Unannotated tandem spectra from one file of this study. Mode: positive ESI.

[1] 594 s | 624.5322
major [above 50% of base peak]:
624.5327
minor [below 15%]:
69.3930

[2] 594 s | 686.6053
major [above 50% of base peak]:
686.6064
minor [below 15%]:
76.2902

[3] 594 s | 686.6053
major [above 50% of base peak]:
686.6059

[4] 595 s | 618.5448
major [above 50% of base peak]:
600.5344

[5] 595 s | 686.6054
major [above 50% of base peak]:
686.6064

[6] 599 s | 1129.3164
major [above 50% of base peak]:
1129.3179
moderate [15-50%]:
355.0699, 429.0887, 299.0620, 221.0846, 356.0707, 239.0952, 430.0894
minor [below 15%]:
225.0431, 149.0450, 359.0286, 281.0514, 285.0099, 167.0556, 1112.2936, 300.0625, 503.1078, 295.1034, 360.0294, 504.1088, 240.0962, 415.0366, 341.0171, 222.0850, 369.1225

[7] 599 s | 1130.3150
major [above 50% of base peak]:
1130.3151, 1128.3158

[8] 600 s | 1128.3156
major [above 50% of base peak]:
1128.3162
moderate [15-50%]:
355.0700, 429.0886, 299.0618, 221.0844, 239.0951, 149.0450, 225.0430, 359.0283
minor [below 15%]:
281.0511, 503.1076, 285.0097, 295.1037, 415.0367, 1111.2917, 167.0554, 341.0175, 369.1227, 344.9766

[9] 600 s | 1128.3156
major [above 50% of base peak]:
1128.3170
moderate [15-50%]:
355.0698, 429.0886, 299.0617, 221.0843, 239.0950, 149.0449, 225.0430
minor [below 15%]:
359.0283, 281.0511, 503.1072, 285.0096, 295.1027

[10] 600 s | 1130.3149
major [above 50% of base peak]:
1130.3151
moderate [15-50%]:
355.0700, 429.0886, 299.0618
minor [below 15%]:
221.0845, 239.0950, 356.0705, 149.0450, 225.0430, 430.0889, 431.0870, 357.0680, 359.0281, 281.0513, 285.0091, 167.0554, 300.0626, 1113.2889, 503.1079, 295.1031, 301.0597

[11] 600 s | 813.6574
major [above 50% of base peak]:
813.6572
minor [below 15%]:
90.4072, 319.2244, 557.4164

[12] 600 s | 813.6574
major [above 50% of base peak]:
813.6575
minor [below 15%]:
90.4073

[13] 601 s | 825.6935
major [above 50% of base peak]:
825.6940
minor [below 15%]:
91.7447

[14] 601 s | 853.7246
major [above 50% of base peak]:
853.7255
minor [below 15%]:
94.8594

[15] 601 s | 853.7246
major [above 50% of base peak]:
853.7256
minor [below 15%]:
94.8594

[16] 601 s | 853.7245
major [above 50% of base peak]:
825.6935, 853.7245, 826.6970

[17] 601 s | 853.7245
major [above 50% of base peak]:
853.7250

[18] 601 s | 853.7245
major [above 50% of base peak]:
853.7253

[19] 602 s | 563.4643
major [above 50% of base peak]:
563.4645
minor [below 15%]:
62.6076

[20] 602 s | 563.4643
major [above 50% of base peak]:
563.4645

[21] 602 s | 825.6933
major [above 50% of base peak]:
825.6934

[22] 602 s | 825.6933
major [above 50% of base peak]:
825.6940

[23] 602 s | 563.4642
major [above 50% of base peak]:
563.4642
minor [below 15%]:
62.6076

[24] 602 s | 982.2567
major [above 50% of base peak]:
982.2568

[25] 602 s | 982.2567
major [above 50% of base peak]:
982.2568, 371.1012, 355.0700
moderate [15-50%]:
445.1201, 299.0618, 285.0099, 429.0884, 359.0286, 225.0429
minor [below 15%]:
281.0512, 223.0634

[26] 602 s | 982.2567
major [above 50% of base peak]:
982.2566, 355.0699, 371.1013
moderate [15-50%]:
445.1199, 299.0618, 429.0884, 285.0098, 359.0284, 281.0511, 225.0428
minor [below 15%]:
223.0638

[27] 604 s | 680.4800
major [above 50% of base peak]:
663.4531

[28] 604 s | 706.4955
major [above 50% of base peak]:
663.4536
moderate [15-50%]:
495.2659, 607.3908, 439.2031

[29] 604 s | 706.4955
major [above 50% of base peak]:
327.0782, 663.4536, 607.3908, 383.1405

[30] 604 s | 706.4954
major [above 50% of base peak]:
680.4799, 663.4535, 706.4955
moderate [15-50%]:
681.4833, 664.4567
minor [below 15%]:
682.4863, 665.4600
